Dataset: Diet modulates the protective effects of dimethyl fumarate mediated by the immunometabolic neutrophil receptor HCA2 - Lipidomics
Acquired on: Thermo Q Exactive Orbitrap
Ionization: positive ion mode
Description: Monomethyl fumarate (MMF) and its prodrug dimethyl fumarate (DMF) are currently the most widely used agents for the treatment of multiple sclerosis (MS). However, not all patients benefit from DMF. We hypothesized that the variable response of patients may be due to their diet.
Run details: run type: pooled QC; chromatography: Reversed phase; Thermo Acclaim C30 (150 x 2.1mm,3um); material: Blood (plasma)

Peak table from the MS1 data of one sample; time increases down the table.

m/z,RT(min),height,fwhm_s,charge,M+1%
703.586,18.14,2.4e6,9,1,46
698.630,18.14,1.5e6,10,1,44
481.426,18.14,3.8e5,9,1,35
719.560,18.14,1.9e5,9,1,45
817.633,18.17,2.5e6,9,1,55
812.678,18.17,2.0e6,11,1,63
729.601,18.17,1.0e6,10,1,47
724.646,18.17,6.9e5,12,1,46
833.608,18.17,3.3e5,9,1,67
507.441,18.17,1.8e5,9,1,32
1068.351,18.20,1.7e6,9,1,107
872.711,18.20,1.1e6,21,1,58
940.742,18.24,1.9e6,9,1,69
945.695,18.24,1.8e6,10,1,69
920.740,18.24,7.0e5,20,-,-
838.693,18.24,3.5e5,16,1,55
843.648,18.24,3.5e5,14,1,54
961.669,18.24,3.0e5,9,1,79
1014.789,18.24,2.7e5,10,1,58
857.719,18.24,2.4e5,24,1,71
990.753,18.26,7.8e5,13,1,73
995.711,18.26,7.8e5,13,1,71
888.765,18.26,7.1e5,16,1,56
1202.336,18.26,5.0e5,8,1,105
1045.726,18.26,4.0e5,10,1,72
1040.769,18.26,3.9e5,9,1,75
914.725,18.26,3.4e5,12,1,65
919.680,18.26,3.2e5,14,1,62
674.642,18.32,2.4e6,9,1,44
652.660,18.32,1.9e6,10,1,46
939.705,18.32,7.4e5,10,-,-
934.749,18.32,6.0e5,12,1,66
634.650,18.32,3.7e5,10,1,42
622.649,18.32,3.0e5,9,1,48
846.730,18.34,4.6e5,8,1,50
882.764,18.34,2.4e5,21,1,34
806.738,18.34,1.6e5,6,1,70
833.583,18.38,2.1e6,10,1,58
864.707,18.38,2.0e6,10,1,67
869.663,18.38,1.7e6,11,1,63
854.676,18.38,1.2e6,8,1,63
1612.232,18.38,1.0e6,8,1,130
713.550,18.38,4.5e5,8,1,53
890.780,18.38,3.8e5,34,1,63
853.681,18.38,3.5e5,8,-,-
777.618,18.38,3.3e5,10,1,52
840.682,18.38,3.2e5,7,1,84
645.487,18.38,3.1e5,8,1,43
856.748,18.38,2.9e5,11,1,24
867.704,18.38,2.4e5,17,1,69
671.503,18.38,2.2e5,8,1,52
1469.263,18.38,2.0e5,7,1,89
750.661,18.38,2.0e5,16,1,51
430.914,18.38,1.9e5,100,-,-
580.904,18.38,1.9e5,53,-,-
603.440,18.38,1.8e5,10,1,57
763.603,18.38,1.7e5,8,1,74
869.721,18.40,4.6e5,42,-,-
941.805,18.40,2.5e5,13,1,75
885.637,18.40,2.1e5,11,1,71
755.616,18.40,2.1e5,17,1,54
659.503,18.40,2.0e5,10,-,-
696.686,18.40,1.6e5,12,1,41
718.668,18.40,1.6e5,16,1,49
686.642,18.48,1.5e6,8,1,48
646.650,18.48,7.5e5,11,1,47
664.660,18.48,4.0e5,8,1,39
990.790,18.48,3.9e5,12,1,73
968.822,18.48,3.6e5,25,1,33
1012.769,18.48,2.7e5,13,1,60
1034.753,18.48,2.1e5,8,1,72
793.631,18.52,2.8e6,11,1,55
788.675,18.52,2.7e6,15,1,52
687.569,18.52,5.4e5,14,1,52
809.608,18.52,3.1e5,6,-,-
908.735,18.52,2.8e5,11,1,54
913.691,18.52,2.4e5,8,1,48
971.709,18.54,8.9e6,10,1,69
921.693,18.54,2.4e6,19,1,64
987.683,18.54,1.3e6,5,1,78
937.668,18.54,3.5e5,5,1,54
895.678,18.56,2.4e6,10,1,60
1021.724,18.56,1.4e6,8,-,-
915.703,18.56,3.6e5,19,-,-
890.722,18.61,4.1e6,12,1,64
1016.766,18.61,2.3e6,10,1,71
854.741,18.61,8.8e5,13,-,-
855.743,18.61,7.9e5,6,-,-
910.749,18.61,7.5e5,15,1,79
967.817,18.61,6.5e5,22,-,-
1515.259,18.61,4.8e5,14,-,-
881.758,18.61,4.5e5,28,-,-
733.573,18.65,8.4e6,14,1,49
759.588,18.65,6.2e6,14,1,50
1459.283,18.65,5.8e6,9,1,88
785.585,18.65,3.4e6,9,1,47
1428.182,18.65,2.3e6,12,1,97
914.778,18.65,1.9e6,12,1,48
721.634,18.65,1.7e6,6,-,-
754.662,18.65,1.5e6,12,1,50
1142.366,18.65,1.3e6,12,1,99
753.669,18.65,1.2e6,12,-,-
888.764,18.65,1.2e6,17,1,69
893.718,18.65,1.2e6,9,1,63
780.680,18.65,1.2e6,12,-,-
859.696,18.65,1.0e6,7,1,46
775.557,18.65,9.2e5,12,-,-
989.549,18.65,9.2e5,14,1,85
802.575,18.65,8.2e5,12,-,-
1015.564,18.65,6.7e5,9,-,-
1057.537,18.65,5.7e5,12,-,-
960.762,18.65,5.6e5,12,1,61
1666.319,18.65,5.4e5,13,1,98
918.810,18.65,5.3e5,14,-,-
1617.302,18.65,5.1e5,12,1,119
256.299,18.65,4.8e5,27,-,-
1506.209,18.65,4.2e5,9,-,-
872.741,18.65,3.8e5,21,-,-
862.746,18.65,3.8e5,23,-,-
566.887,18.65,3.2e5,55,-,-
808.581,18.65,2.9e5,23,-,-
628.373,18.65,2.8e5,12,-,-
840.705,18.68,6.7e6,12,1,52
916.737,18.68,5.7e6,16,1,60
493.424,18.68,5.3e6,9,1,30
549.486,18.68,3.8e6,12,1,34
1454.197,18.68,2.0e6,9,1,118
712.593,18.68,2.0e6,9,-,-
811.599,18.68,1.8e6,12,1,53
1144.365,18.68,1.6e6,9,-,-
717.533,18.68,1.0e6,14,1,44
897.750,18.68,1.0e6,20,1,48
1480.209,18.68,1.0e6,9,-,-
1278.352,18.68,1.0e6,9,1,72
921.561,18.68,9.6e5,12,1,46
853.574,18.68,8.3e5,12,-,-
1276.351,18.68,6.4e5,9,-,-
947.578,18.68,6.0e5,9,-,-
923.764,18.68,5.6e5,30,1,69
768.704,18.68,5.6e5,9,-,-
1482.213,18.68,5.1e5,9,-,-
879.590,18.68,3.7e5,14,-,-
892.791,18.68,3.3e5,14,-,-
914.730,18.68,2.7e5,9,-,-
836.617,18.68,2.5e5,19,-,-
523.471,18.72,4.2e6,9,1,41
845.661,18.72,2.3e6,12,1,48
1540.269,18.72,8.8e5,12,1,78
717.546,18.72,6.9e5,14,-,-
1354.202,18.72,6.0e5,14,-,-
1566.284,18.72,5.6e5,14,1,105
1592.298,18.76,8.5e5,16,1,114
465.392,18.76,7.4e5,13,1,34
871.734,18.76,5.8e5,17,-,-
1485.299,18.76,3.6e5,8,1,82
411.345,18.76,3.2e5,8,-,-
1380.220,18.76,3.1e5,11,-,-
919.814,18.76,2.4e5,23,-,-
937.666,18.76,1.8e5,8,-,-
547.470,18.80,6.2e6,11,1,39
1490.255,18.80,3.6e6,10,1,106
520.443,18.80,2.1e6,22,-,-
1642.317,18.80,6.8e5,17,1,111
577.518,18.80,6.4e5,17,1,36
884.734,18.80,6.2e5,11,-,-
597.486,18.80,4.6e5,11,-,-
1668.329,18.80,4.5e5,8,-,-
889.687,18.80,3.9e5,8,1,42
973.592,18.80,2.9e5,8,-,-
863.672,18.80,2.7e5,10,-,-
934.757,18.80,2.1e5,22,-,-
1041.578,18.80,1.6e5,8,-,-
785.605,18.83,2.4e6,10,1,63
1516.270,18.83,2.3e6,15,1,106
814.690,18.83,1.8e6,13,1,67
819.645,18.83,1.2e6,13,1,66
1694.345,18.83,1.2e6,10,1,120
1542.285,18.83,1.0e6,12,1,103
636.663,18.83,9.4e5,10,1,50
1744.362,18.83,7.3e5,8,1,109
1670.340,18.83,4.5e5,12,-,-
764.602,18.83,3.8e5,10,-,-
805.701,18.83,3.5e5,10,-,-
598.489,18.83,3.1e5,8,-,-
658.645,18.83,2.9e5,8,-,-
852.852,18.83,2.6e5,37,-,-
747.650,18.83,2.5e5,10,-,-
666.673,18.83,2.4e5,10,-,-
1156.885,18.83,2.1e5,19,-,-
595.470,18.83,1.9e5,8,-,-
1130.870,18.83,1.8e5,10,-,-
1021.800,18.83,1.7e5,8,-,-
338.340,18.83,1.6e5,35,-,-
795.645,18.85,8.8e6,12,1,55
1013.697,18.85,2.4e6,10,1,72
963.681,18.85,2.3e6,12,1,77
601.517,18.85,1.2e6,12,1,48
575.502,18.85,1.1e6,12,1,42
491.408,18.85,8.9e5,10,1,32
633.578,18.85,7.5e5,12,1,46
1034.789,18.85,7.2e5,8,1,65
984.775,18.85,7.1e5,8,1,72
811.621,18.85,5.5e5,10,-,-
659.593,18.85,5.4e5,15,1,40
806.695,18.85,5.4e5,10,1,41
647.501,18.85,5.0e5,13,-,-
812.622,18.85,4.9e5,10,1,36
1924.449,18.85,3.6e5,8,-,-
551.502,18.85,3.6e5,10,-,-
1720.361,18.85,3.5e5,10,1,95
1872.425,18.85,2.1e5,8,1,147
905.741,18.85,2.1e5,25,-,-
832.713,18.85,2.0e5,27,1,58
909.693,18.85,2.0e5,20,-,-
604.536,18.85,1.9e5,20,-,-
619.600,18.85,1.7e5,8,-,-
685.551,18.90,3.6e5,18,1,41
1042.784,18.90,3.2e5,8,-,-
444.928,18.90,2.5e5,43,-,-
888.654,18.90,1.9e5,29,-,-
940.793,18.90,1.7e5,11,1,56
1568.302,18.93,9.1e5,11,1,128
1796.393,18.93,4.1e5,10,1,90
519.440,18.97,5.8e6,22,-,-
837.635,18.97,4.2e6,11,1,55
599.502,18.97,3.5e6,11,1,40
799.680,18.97,2.7e6,11,1,56
1620.334,18.97,2.6e6,9,1,114
1746.376,18.97,6.6e5,15,1,115
1697.367,18.97,6.2e5,11,-,-
1595.321,18.97,5.2e5,9,-,-
889.650,18.97,5.1e5,11,1,53
896.739,18.97,4.1e5,18,-,-
700.657,18.97,3.7e5,11,1,54
1671.353,18.97,3.5e5,11,-,-
660.664,18.97,3.0e5,11,1,59
1025.622,18.97,2.8e5,7,1,97
1093.612,18.97,1.9e5,9,-,-
635.537,18.97,1.6e5,9,-,-
858.728,19.01,9.0e5,17,1,59
711.567,19.01,7.6e5,10,1,54
857.731,19.01,3.3e5,13,-,-
869.726,19.01,3.1e5,18,1,58
1511.242,19.01,2.2e5,9,-,-
936.764,19.05,6.6e5,20,1,63
941.720,19.05,5.4e5,10,-,-
1106.869,19.05,2.0e5,17,1,77
871.677,19.07,3.4e6,25,1,57
1351.371,19.07,8.5e5,10,1,105
1216.385,19.07,8.1e5,10,1,121
1350.371,19.07,5.9e5,10,-,-
512.916,19.07,2.1e5,30,-,-
866.722,19.10,5.4e6,25,1,54
731.615,19.10,3.1e6,10,1,46
726.659,19.10,3.1e6,10,1,54
845.661,19.10,3.1e6,10,1,67
752.675,19.10,2.1e6,12,1,57
757.630,19.10,1.7e6,10,1,51
1772.396,19.10,5.4e5,10,1,116
1722.379,19.10,4.3e5,14,-,-
535.471,19.10,4.0e5,10,1,44
481.424,19.10,3.6e5,15,-,-
904.737,19.10,3.1e5,27,-,-
887.650,19.10,3.1e5,25,-,-
865.687,19.10,2.9e5,21,-,-
1177.685,19.10,2.8e5,10,1,78
689.583,19.10,2.8e5,14,1,56
1632.332,19.10,2.2e5,12,-,-
1684.358,19.10,2.1e5,10,-,-
507.440,19.10,2.0e5,16,-,-
1823.413,19.10,2.0e5,10,-,-
954.753,19.10,2.0e5,12,-,-
859.678,19.10,1.9e5,20,1,75
747.588,19.10,1.7e5,8,-,-
855.726,19.10,1.6e5,15,-,-
981.772,19.10,1.6e5,8,-,-
989.697,19.14,5.4e6,10,1,69
840.706,19.14,4.9e6,10,1,59
926.718,19.14,1.8e6,16,-,-
1874.441,19.14,1.7e6,10,1,141
1010.790,19.14,1.6e6,10,1,59
1924.457,19.14,1.1e6,8,1,116
735.567,19.14,8.7e5,19,1,46
509.455,19.14,8.1e5,10,1,25
922.761,19.14,7.2e5,18,-,-
1041.711,19.14,5.7e5,10,1,71
930.753,19.14,5.7e5,16,1,81
621.487,19.14,5.6e5,12,1,44
1009.795,19.14,5.4e5,12,-,-
730.612,19.14,5.0e5,17,-,-
1132.886,19.14,4.7e5,20,1,87
1798.408,19.14,4.6e5,14,-,-
935.709,19.14,4.1e5,17,1,64
861.635,19.14,2.6e5,10,1,67
671.502,19.14,2.0e5,8,-,-
548.502,19.14,2.0e5,29,-,-
1245.672,19.14,1.9e5,8,-,-
716.878,19.14,1.9e5,33,-,-
1158.900,19.14,1.8e5,20,1,58
1195.660,19.14,1.6e5,12,1,68
1018.781,19.18,1.6e6,12,1,82
1023.739,19.18,9.7e5,10,1,66
1824.424,19.18,8.8e5,16,1,117
1044.796,19.18,2.5e5,12,1,104
430.913,19.18,2.4e5,33,-,-
580.903,19.18,2.1e5,38,-,-
798.730,19.18,2.1e5,8,-,-
1049.757,19.18,2.0e5,12,1,89
824.745,19.18,1.7e5,8,-,-
863.651,19.21,4.2e5,16,1,54
545.455,19.21,3.2e5,25,1,36
803.635,19.21,3.1e5,8,-,-
1848.426,19.21,2.8e5,10,1,108
572.474,19.21,2.6e5,16,-,-
897.693,19.24,7.9e6,12,1,60
939.682,19.24,3.4e6,16,1,59
848.680,19.24,2.5e6,27,-,-
778.691,19.24,1.1e6,20,1,56
889.668,19.24,1.0e6,12,1,66
960.775,19.24,8.8e5,22,1,61
804.706,19.24,7.6e5,30,-,-
913.667,19.24,6.7e5,12,1,77
1799.413,19.24,5.3e5,14,-,-
856.722,19.24,3.0e5,16,-,-
687.568,19.24,2.6e5,10,1,60
911.760,19.24,2.2e5,10,-,-
861.678,19.24,1.6e5,18,-,-
912.764,19.28,1.2e6,18,1,60
917.720,19.28,8.0e5,8,-,-
783.646,19.28,7.9e5,19,1,50
885.693,19.28,5.0e5,14,-,-
809.662,19.28,4.1e5,15,1,59
887.753,19.28,3.4e5,12,-,-
680.690,19.28,1.6e5,14,-,-
891.705,19.31,4.9e5,15,-,-
685.551,19.31,2.8e5,15,-,-
597.486,19.34,6.0e6,12,1,41
877.726,19.34,3.8e6,19,1,61
915.683,19.34,3.4e6,10,1,68
1776.423,19.34,3.1e6,12,1,107
1025.754,19.34,2.3e6,10,1,65
1800.425,19.34,1.8e6,12,1,145
936.777,19.34,1.6e6,12,1,56
880.738,19.34,1.5e6,12,1,52
1850.440,19.34,1.4e6,10,1,63
890.780,19.34,8.2e5,15,1,65
1902.466,19.34,5.0e5,10,-,-
917.797,19.34,4.8e5,53,-,-
969.830,19.34,4.7e5,17,1,84
959.780,19.34,4.6e5,24,-,-
805.709,19.34,4.3e5,28,-,-
1104.672,19.34,4.2e5,17,-,-
961.723,19.34,3.4e5,10,1,57
1826.441,19.39,8.1e6,10,1,131
1020.798,19.39,5.4e6,15,1,83
986.789,19.39,4.9e6,10,1,62
847.677,19.39,4.6e6,27,-,-
599.502,19.39,4.3e6,13,1,42
928.746,19.39,3.6e6,13,1,39
647.502,19.39,2.7e6,13,1,46
1871.502,19.39,2.5e6,14,-,-
1821.487,19.39,1.7e6,12,1,121
1153.683,19.39,1.3e6,11,-,-
985.793,19.39,1.3e6,10,-,-
882.777,19.39,1.0e6,10,-,-
1774.406,19.39,9.0e5,15,1,152
1293.402,19.39,7.1e5,15,-,-
956.766,19.39,6.9e5,15,-,-
957.771,19.39,6.8e5,12,-,-
982.781,19.39,6.0e5,8,-,-
864.764,19.39,3.4e5,12,-,-
836.733,19.39,2.5e5,20,-,-
623.502,19.44,9.1e6,26,1,46
1017.712,19.44,2.4e6,15,1,83
830.722,19.44,9.1e5,34,-,-
894.662,19.44,7.3e5,18,-,-
1015.715,19.44,7.3e5,15,1,69
1290.403,19.44,7.0e5,13,-,-
759.571,19.44,3.0e5,25,-,-
1698.379,19.48,8.5e6,11,1,110
1672.365,19.48,6.4e6,13,1,140
1694.429,19.48,3.0e6,7,-,-
1693.423,19.48,1.8e6,7,-,-
1748.394,19.48,1.1e6,13,1,103
852.713,19.48,8.6e5,11,-,-
860.731,19.48,6.9e5,15,-,-
782.568,19.48,3.5e5,13,1,79
1622.348,19.52,6.4e6,13,1,119
787.620,19.52,4.7e6,13,1,57
761.604,19.52,4.3e6,13,1,50
1596.331,19.52,2.3e6,10,1,124
1724.389,19.52,1.8e6,18,1,98
749.665,19.52,1.7e6,13,-,-
808.711,19.52,1.6e6,10,-,-
1511.267,19.52,1.6e6,7,-,-
782.697,19.52,1.1e6,10,-,-
1647.347,19.52,9.9e5,10,-,-
807.717,19.52,9.2e5,13,-,-
1538.278,19.52,7.2e5,10,-,-
604.537,19.52,6.9e5,13,-,-
